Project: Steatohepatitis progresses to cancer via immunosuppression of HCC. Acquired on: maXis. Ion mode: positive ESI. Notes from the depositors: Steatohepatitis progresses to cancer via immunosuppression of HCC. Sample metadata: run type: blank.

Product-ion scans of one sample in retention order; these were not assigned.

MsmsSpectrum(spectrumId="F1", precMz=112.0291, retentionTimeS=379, msms=[
    (84.0176, 29.9),
    (88.0249, 17.9),
    (93.0223, 36.9),
    (103.0221, 13.4),
    (106.0311, 12.3),
    (109.0182, 14.6),
    (112.0272, 100.0)
])

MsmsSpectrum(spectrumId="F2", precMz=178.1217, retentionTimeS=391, msms=[
    (84.9595, 11.6),
    (86.9753, 12.6),
    (112.9902, 19.3),
    (119.0487, 41.1),
    (131.0000, 25.1),
    (133.0273, 14.5),
    (134.9584, 9.7),
    (140.9922, 12.1),
    (148.9989, 9.2),
    (160.9738, 15.9),
    (167.0231, 11.1),
    (167.0841, 9.7),
    (178.1251, 100.0)
])

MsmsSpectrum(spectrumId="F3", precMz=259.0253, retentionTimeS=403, msms=[
    (99.1168, 13.3),
    (131.0024, 18.7),
    (149.0127, 28.6),
    (161.0419, 15.8),
    (166.9796, 33.6),
    (172.0041, 10.4),
    (184.9895, 35.7),
    (186.1221, 10.8),
    (207.0729, 19.5),
    (223.0517, 100.0),
    (224.0555, 11.2),
    (234.9245, 11.6),
    (257.2618, 24.5),
    (259.0227, 73.9)
])

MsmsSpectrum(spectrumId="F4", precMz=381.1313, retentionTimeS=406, msms=[
    (121.1045, 7.8),
    (134.0770, 9.6),
    (141.1003, 9.9),
    (256.9902, 7.2),
    (266.9657, 6.6),
    (279.9429, 9.3),
    (303.0959, 7.2),
    (305.0105, 7.2),
    (308.0146, 6.6),
    (334.9971, 7.8),
    (338.2145, 13.8),
    (358.2390, 6.0),
    (360.0362, 10.5),
    (381.1304, 100.0)
])

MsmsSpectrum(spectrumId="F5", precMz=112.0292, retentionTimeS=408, msms=[
    (75.0121, 13.9),
    (84.0155, 13.9),
    (93.0069, 11.3),
    (97.0075, 15.6),
    (97.0282, 13.4),
    (98.0129, 7.1),
    (99.0202, 34.0),
    (102.0154, 13.9),
    (106.0315, 16.0),
    (107.0248, 14.3),
    (108.0127, 10.5),
    (112.0305, 100.0)
])

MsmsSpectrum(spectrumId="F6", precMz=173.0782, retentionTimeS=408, msms=[
    (84.0645, 5.2),
    (120.1180, 24.5),
    (125.9857, 9.4),
    (126.0861, 6.1),
    (130.0575, 14.1),
    (131.0273, 9.9),
    (131.9028, 5.2),
    (131.9285, 9.9),
    (150.0101, 7.1),
    (167.0200, 21.7),
    (167.9453, 11.3),
    (173.0764, 100.0)
])

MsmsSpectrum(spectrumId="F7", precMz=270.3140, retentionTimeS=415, msms=[
    (112.9877, 10.5),
    (135.0041, 6.1),
    (149.0106, 14.6),
    (152.2014, 8.5),
    (167.0221, 8.2),
    (190.0338, 8.2),
    (194.9813, 8.2),
    (195.0173, 9.5),
    (208.0492, 24.1),
    (209.0441, 9.9),
    (233.0419, 14.3),
    (241.0751, 11.2),
    (252.2076, 8.5),
    (270.3151, 100.0)
])

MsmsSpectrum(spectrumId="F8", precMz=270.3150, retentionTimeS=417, msms=[
    (119.0854, 9.9),
    (149.0137, 6.5),
    (152.0466, 7.0),
    (159.1953, 14.5),
    (176.9666, 6.5),
    (190.0001, 7.0),
    (195.0163, 5.8),
    (205.0346, 5.8),
    (208.0462, 11.6),
    (209.0524, 6.5),
    (234.0465, 8.2),
    (254.2481, 10.1),
    (255.2272, 8.2),
    (270.3152, 100.0)
])

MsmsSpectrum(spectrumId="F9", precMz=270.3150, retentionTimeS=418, msms=[
    (130.9995, 7.3),
    (131.1481, 6.4),
    (148.0907, 3.7),
    (158.1835, 4.6),
    (159.0062, 9.4),
    (177.0051, 10.3),
    (178.0207, 3.7),
    (195.0162, 9.2),
    (195.0580, 8.5),
    (202.1061, 5.7),
    (208.0479, 3.9),
    (212.9858, 6.7),
    (233.0432, 6.2),
    (270.3123, 100.0)
])

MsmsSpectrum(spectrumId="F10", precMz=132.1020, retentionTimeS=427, msms=[
    (86.0978, 100.0),
    (112.0290, 11.1),
    (113.9650, 5.2),
    (132.1034, 63.8)
])

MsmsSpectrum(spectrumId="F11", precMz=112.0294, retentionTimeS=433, msms=[
    (84.0168, 44.1),
    (85.0527, 16.2),
    (89.9974, 19.6),
    (90.0159, 17.7),
    (93.0208, 71.6),
    (97.0261, 23.0),
    (112.0296, 100.0)
])

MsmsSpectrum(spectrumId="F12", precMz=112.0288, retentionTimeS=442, msms=[
    (84.0152, 7.7),
    (88.0029, 5.9),
    (90.0158, 7.3),
    (91.0082, 9.5),
    (93.0191, 14.8),
    (97.0071, 5.5),
    (97.0329, 5.1),
    (99.0217, 19.8),
    (106.0106, 3.7),
    (109.0168, 16.3),
    (112.0289, 100.0)
])

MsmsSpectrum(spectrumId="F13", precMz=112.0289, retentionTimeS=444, msms=[
    (74.9792, 9.5),
    (90.9484, 9.2),
    (93.0147, 7.8),
    (97.0078, 8.1),
    (98.0185, 19.3),
    (99.0213, 16.2),
    (109.0240, 8.9),
    (112.0285, 100.0)
])

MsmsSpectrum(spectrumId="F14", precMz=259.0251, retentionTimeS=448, msms=[
    (80.9497, 11.4),
    (83.0876, 12.3),
    (126.0254, 13.7),
    (166.9799, 25.6),
    (184.9893, 42.5),
    (203.0001, 21.9),
    (216.1339, 16.0),
    (223.0510, 100.0),
    (224.0530, 14.6),
    (238.0048, 14.6),
    (240.1242, 16.9),
    (241.0689, 12.3),
    (246.0243, 11.4),
    (259.0233, 42.0)
])

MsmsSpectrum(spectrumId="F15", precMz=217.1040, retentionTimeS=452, msms=[
    (112.0240, 10.0),
    (125.0340, 11.5),
    (131.0032, 12.4),
    (141.0020, 17.7),
    (149.0123, 17.2),
    (169.9425, 12.0),
    (177.0048, 10.5),
    (195.0133, 8.6),
    (202.1487, 10.5),
    (206.1245, 11.5),
    (208.1111, 11.5),
    (217.1059, 100.0)
])

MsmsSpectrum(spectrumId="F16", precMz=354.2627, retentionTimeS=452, msms=[
    (109.1048, 12.8),
    (136.1114, 24.8),
    (178.1174, 13.6),
    (182.1152, 17.4),
    (183.1028, 12.8),
    (184.0711, 57.4),
    (196.1375, 13.6),
    (200.1248, 43.4),
    (224.1249, 15.7),
    (242.1343, 35.1),
    (264.2658, 16.5),
    (311.1893, 14.1),
    (312.2590, 32.2),
    (354.2598, 100.0)
])

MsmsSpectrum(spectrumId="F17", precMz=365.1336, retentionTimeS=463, msms=[
    (122.0593, 6.8),
    (226.9476, 8.6),
    (240.0615, 9.8),
    (250.9048, 7.4),
    (262.9677, 12.5),
    (314.9723, 7.1),
    (336.3465, 8.3),
    (337.1968, 8.6),
    (338.2192, 6.8),
    (339.2205, 7.7),
    (353.2274, 9.5),
    (355.2268, 6.8),
    (363.1455, 7.7),
    (365.1332, 100.0)
])

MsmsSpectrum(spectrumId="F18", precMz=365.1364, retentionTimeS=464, msms=[
    (80.9490, 5.6),
    (176.0367, 7.2),
    (217.9794, 6.5),
    (221.1596, 5.9),
    (264.9933, 5.9),
    (268.1204, 7.9),
    (270.9590, 7.2),
    (291.7708, 7.4),
    (296.2089, 6.5),
    (298.8640, 7.2),
    (319.1937, 11.1),
    (321.0253, 5.9),
    (359.2399, 7.0),
    (365.1364, 100.0)
])

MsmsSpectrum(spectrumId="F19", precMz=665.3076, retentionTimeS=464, msms=[
    (155.0086, 10.2),
    (201.1236, 7.5),
    (220.1519, 6.7),
    (229.0457, 8.0),
    (339.2878, 100.0),
    (340.2988, 17.3),
    (399.2304, 7.3),
    (505.2514, 7.3),
    (523.4765, 10.6),
    (539.8522, 7.8),
    (631.9116, 7.3),
    (647.3026, 9.6),
    (648.2983, 10.6),
    (665.3052, 6.9)
])

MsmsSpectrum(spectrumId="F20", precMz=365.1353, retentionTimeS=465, msms=[
    (83.0793, 7.4),
    (117.0258, 6.5),
    (145.0277, 7.0),
    (149.0123, 5.8),
    (239.1019, 5.6),
    (251.1968, 5.8),
    (284.0006, 6.5),
    (289.0689, 8.4),
    (303.1419, 5.8),
    (338.2122, 5.6),
    (341.7325, 6.5),
    (359.2074, 6.7),
    (363.2684, 16.1),
    (365.1326, 100.0)
])

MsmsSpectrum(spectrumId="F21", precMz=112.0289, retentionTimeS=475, msms=[
    (80.0099, 10.8),
    (82.9818, 21.1),
    (84.0183, 17.2),
    (93.0040, 10.0),
    (93.0194, 20.8),
    (97.0125, 12.9),
    (98.0183, 3.9),
    (99.0260, 29.8),
    (100.0133, 11.1),
    (106.0354, 8.6),
    (107.0228, 11.1),
    (109.0226, 11.5),
    (112.0281, 100.0)
])

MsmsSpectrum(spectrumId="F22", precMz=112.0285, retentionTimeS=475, msms=[
    (88.0041, 14.1),
    (90.0169, 9.5),
    (93.0214, 70.4),
    (97.0115, 35.6),
    (98.0182, 14.6),
    (99.0197, 26.1),
    (100.0140, 11.3),
    (103.0241, 6.9),
    (106.0158, 27.8),
    (107.0157, 9.1),
    (107.9156, 6.8),
    (109.0169, 12.4),
    (110.0148, 10.6),
    (112.0287, 100.0)
])

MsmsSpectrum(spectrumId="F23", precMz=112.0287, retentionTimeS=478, msms=[
    (89.0176, 16.5),
    (93.0205, 27.7),
    (100.0119, 13.4),
    (100.9492, 4.8),
    (106.0160, 14.3),
    (112.0298, 100.0)
])

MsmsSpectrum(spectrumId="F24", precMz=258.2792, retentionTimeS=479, msms=[
    (134.9602, 5.5),
    (149.0178, 5.5),
    (166.9804, 9.6),
    (167.0221, 6.6),
    (168.0399, 8.2),
    (184.9856, 8.5),
    (207.1359, 8.8),
    (212.1058, 7.7),
    (216.9935, 12.1),
    (223.0476, 31.6),
    (224.0514, 16.8),
    (241.1435, 7.1),
    (249.0382, 7.7),
    (258.2789, 100.0)
])

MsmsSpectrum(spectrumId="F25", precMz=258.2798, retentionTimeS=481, msms=[
    (85.1040, 7.1),
    (107.0723, 4.6),
    (130.9978, 10.4),
    (143.0574, 5.6),
    (144.0900, 5.9),
    (166.9716, 7.4),
    (167.0222, 9.9),
    (176.0291, 8.4),
    (184.9854, 21.9),
    (193.9906, 5.1),
    (223.0502, 17.1),
    (252.0784, 9.4),
    (254.0354, 9.4),
    (258.2799, 100.0)
])

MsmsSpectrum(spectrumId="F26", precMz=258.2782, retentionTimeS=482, msms=[
    (86.9752, 6.3),
    (89.0617, 5.5),
    (112.9882, 5.5),
    (117.0274, 8.2),
    (131.0017, 23.2),
    (167.0233, 10.4),
    (184.9863, 6.0),
    (190.0198, 6.8),
    (212.0020, 8.2),
    (212.9991, 5.7),
    (223.0514, 5.7),
    (241.8736, 8.7),
    (256.3045, 6.8),
    (258.2775, 100.0)
])

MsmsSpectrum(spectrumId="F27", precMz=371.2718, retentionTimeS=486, msms=[
    (176.0661, 12.7),
    (184.9884, 8.9),
    (215.7803, 11.0),
    (223.0475, 11.8),
    (264.2633, 10.1),
    (277.0021, 12.2),
    (300.0795, 12.2),
    (304.0301, 10.1),
    (315.1509, 13.1),
    (316.0110, 9.3),
    (326.1261, 9.7),
    (354.9458, 12.2),
    (369.3615, 18.1),
    (371.2747, 100.0)
])

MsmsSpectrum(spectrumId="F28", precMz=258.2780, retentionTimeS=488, msms=[
    (113.1351, 7.8),
    (131.0032, 13.8),
    (132.0044, 4.8),
    (149.0146, 6.0),
    (166.9796, 4.5),
    (167.0258, 8.5),
    (177.0072, 7.5),
    (184.9858, 23.6),
    (223.0466, 30.2),
    (223.0923, 6.5),
    (237.0297, 7.0),
    (244.9752, 8.0),
    (256.2943, 6.3),
    (258.2787, 100.0)
])

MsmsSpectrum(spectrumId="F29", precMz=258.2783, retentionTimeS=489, msms=[
    (85.1011, 4.3),
    (122.0537, 5.3),
    (131.0009, 7.5),
    (140.0684, 4.8),
    (149.0157, 5.9),
    (166.9780, 6.1),
    (184.9870, 12.7),
    (204.0037, 6.8),
    (212.2424, 5.3),
    (213.1155, 4.5),
    (223.0409, 22.3),
    (224.0522, 5.0),
    (233.0216, 5.0),
    (258.2783, 100.0)
])

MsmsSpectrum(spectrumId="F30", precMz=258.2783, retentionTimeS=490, msms=[
    (126.0329, 6.8),
    (131.0003, 9.2),
    (166.9784, 7.6),
    (168.0746, 8.9),
    (184.9516, 7.0),
    (184.9884, 17.0),
    (196.7682, 7.6),
    (211.1057, 12.2),
    (223.0539, 22.7),
    (228.0741, 7.6),
    (235.9484, 9.5),
    (242.0500, 6.8),
    (256.2954, 9.2),
    (258.2786, 100.0)
])
